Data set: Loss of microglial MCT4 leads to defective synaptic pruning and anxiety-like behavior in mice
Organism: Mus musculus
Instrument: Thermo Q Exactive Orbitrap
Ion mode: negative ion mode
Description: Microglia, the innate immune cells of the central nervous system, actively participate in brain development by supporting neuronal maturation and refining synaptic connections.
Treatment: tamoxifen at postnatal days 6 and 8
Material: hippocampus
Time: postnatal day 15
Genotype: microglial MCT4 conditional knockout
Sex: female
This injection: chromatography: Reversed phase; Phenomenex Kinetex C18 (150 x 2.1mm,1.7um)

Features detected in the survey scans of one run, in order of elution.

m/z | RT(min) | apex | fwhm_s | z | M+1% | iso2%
239.105 | 2.27 | 8.0e3 | 11 | - | - | -
223.073 | 2.27 | 7.9e3 | 13 | - | - | -
190.072 | 2.27 | 7.2e3 | 9 | - | - | -
85.003 | 2.27 | 7.2e3 | 10 | - | - | -
227.068 | 2.27 | 6.9e3 | 11 | - | - | -
148.062 | 2.27 | 6.9e3 | 16 | - | - | -
227.104 | 2.27 | 6.7e3 | 15 | - | - | -
252.100 | 2.27 | 6.6e3 | 14 | - | - | -
160.038 | 2.27 | 6.6e3 | 11 | - | - | -
187.073 | 2.27 | 6.5e3 | 15 | - | - | -
140.045 | 2.27 | 6.5e3 | 20 | - | - | -
162.077 | 2.27 | 6.3e3 | 18 | - | - | -
216.052 | 2.27 | 6.2e3 | 9 | - | - | -
188.020 | 2.27 | 5.2e3 | 10 | - | - | -
201.089 | 2.27 | 5.1e3 | 21 | - | - | -
362.285 | 2.27 | 5.0e3 | 6 | - | - | -
199.061 | 2.27 | 4.9e3 | 9 | - | - | -
191.093 | 2.27 | 4.6e3 | 7 | - | - | -
172.070 | 2.27 | 4.3e3 | 4 | - | - | -
425.185 | 2.28 | 6.5e4 | 20 | 1 | 29 | 12
403.288 | 2.28 | 5.0e4 | 21 | 1 | 25 | -
739.511 | 2.28 | 1.5e4 | 17 | 1 | 32 | -
363.184 | 2.28 | 1.3e4 | 22 | - | - | -
471.263 | 2.28 | 1.2e4 | 9 | - | - | -
295.228 | 2.28 | 8.2e3 | 3 | - | - | -
611.329 | 2.28 | 6.7e3 | 38 | - | - | -
216.088 | 2.28 | 5.7e3 | 17 | - | - | -
381.260 | 2.28 | 5.6e3 | 21 | - | - | -
164.082 | 2.28 | 4.7e3 | 15 | - | - | -
149.993 | 2.28 | 4.0e3 | 6 | - | - | -
405.304 | 2.29 | 1.5e4 | 25 | - | - | -
180.033 | 2.29 | 1.2e4 | 5 | - | - | -
450.296 | 2.29 | 9.1e3 | 9 | - | - | -
125.899 | 2.29 | 5.1e3 | 8 | - | - | -
389.357 | 2.29 | 4.9e3 | 21 | - | - | -
404.328 | 2.29 | 4.3e3 | 5 | - | - | -
271.119 | 2.29 | 4.3e3 | 13 | - | - | -
776.549 | 2.29 | 3.5e3 | 4 | - | - | -
132.038 | 2.30 | 1.3e4 | 11 | - | - | -
178.061 | 2.30 | 7.2e3 | 17 | - | - | -
121.059 | 2.30 | 5.6e3 | 19 | - | - | -
113.034 | 2.30 | 5.6e3 | 14 | - | - | -
134.054 | 2.30 | 5.3e3 | 22 | - | - | -
111.055 | 2.30 | 4.4e3 | 5 | - | - | -
176.093 | 2.30 | 3.7e3 | 5 | - | - | -
125.023 | 2.30 | 3.6e3 | 3 | - | - | -
165.077 | 2.31 | 8.4e3 | 17 | - | - | -
297.047 | 2.32 | 5.6e4 | 2 | - | - | -
299.259 | 2.32 | 1.3e4 | 4 | - | - | -
307.202 | 2.32 | 4.3e3 | 10 | - | - | -
103.016 | 2.35 | 1.1e4 | 3 | - | - | -
598.497 | 2.35 | 6.5e3 | 6 | - | - | -
125.059 | 2.35 | 5.0e3 | 7 | - | - | -
236.971 | 2.35 | 4.7e3 | 9 | - | - | -
468.233 | 2.35 | 4.0e3 | 7 | - | - | -
397.254 | 2.35 | 3.9e3 | 6 | - | - | -
127.075 | 2.35 | 3.8e3 | 8 | - | - | -
225.185 | 2.36 | 5.8e4 | 2 | - | - | -
470.260 | 2.36 | 4.1e4 | 14 | - | - | -
387.293 | 2.36 | 4.1e4 | 44 | - | - | -
361.278 | 2.36 | 2.4e4 | 42 | - | - | -
465.306 | 2.36 | 1.6e4 | 32 | 1 | 36 | -
423.270 | 2.36 | 1.0e4 | 40 | 1 | 36 | 43
451.291 | 2.36 | 8.3e3 | 19 | - | - | -
614.357 | 2.36 | 8.2e3 | 7 | 1 | 47 | -
379.243 | 2.36 | 5.2e3 | 14 | - | - | -
462.351 | 2.36 | 5.0e3 | 8 | - | - | -
521.219 | 2.36 | 4.1e3 | 8 | - | - | -
129.091 | 2.36 | 4.1e3 | 8 | - | - | -
185.057 | 2.36 | 3.8e3 | 5 | - | - | -
127.050 | 2.36 | 3.3e3 | 4 | - | - | -
407.265 | 2.37 | 7.8e4 | 30 | 1 | 25 | -
121.028 | 2.37 | 3.8e4 | 19 | - | - | -
769.502 | 2.37 | 3.1e4 | 2 | 1 | 56 | -
449.294 | 2.37 | 2.9e4 | 11 | - | - | -
124.006 | 2.37 | 2.5e4 | 22 | - | - | -
520.393 | 2.37 | 2.5e4 | 56 | - | - | -
97.328 | 2.37 | 2.0e4 | 62 | - | - | -
480.309 | 2.37 | 1.3e4 | 14 | - | - | -
795.518 | 2.37 | 1.2e4 | 2 | - | - | -
622.541 | 2.37 | 8.0e3 | 3 | - | - | -
555.349 | 2.37 | 7.7e3 | 19 | - | - | -
481.301 | 2.37 | 7.5e3 | 23 | - | - | -
368.218 | 2.37 | 7.1e3 | 23 | - | - | -
330.291 | 2.37 | 5.6e3 | 7 | - | - | -
406.306 | 2.37 | 5.6e3 | 16 | - | - | -
359.171 | 2.37 | 5.4e3 | 4 | - | - | -
580.359 | 2.37 | 4.5e3 | 6 | - | - | -
704.567 | 2.37 | 4.3e3 | 5 | - | - | -
197.082 | 2.37 | 4.1e3 | 3 | - | - | -
277.051 | 2.37 | 4.1e3 | 6 | - | - | -
146.023 | 2.37 | 3.5e3 | 2 | - | - | -
199.061 | 2.37 | 3.5e3 | 2 | - | - | -
677.449 | 2.37 | 3.3e3 | 4 | - | - | -
403.324 | 2.37 | 1.8e4 | 69 | - | - | -
219.175 | 2.37 | 9.4e3 | 3 | - | - | -
125.899 | 2.37 | 8.9e3 | 4 | - | - | -
540.330 | 2.37 | 8.5e3 | 16 | - | - | -
227.092 | 2.37 | 4.7e3 | 36 | - | - | -
595.375 | 2.37 | 3.7e3 | 4 | - | - | -
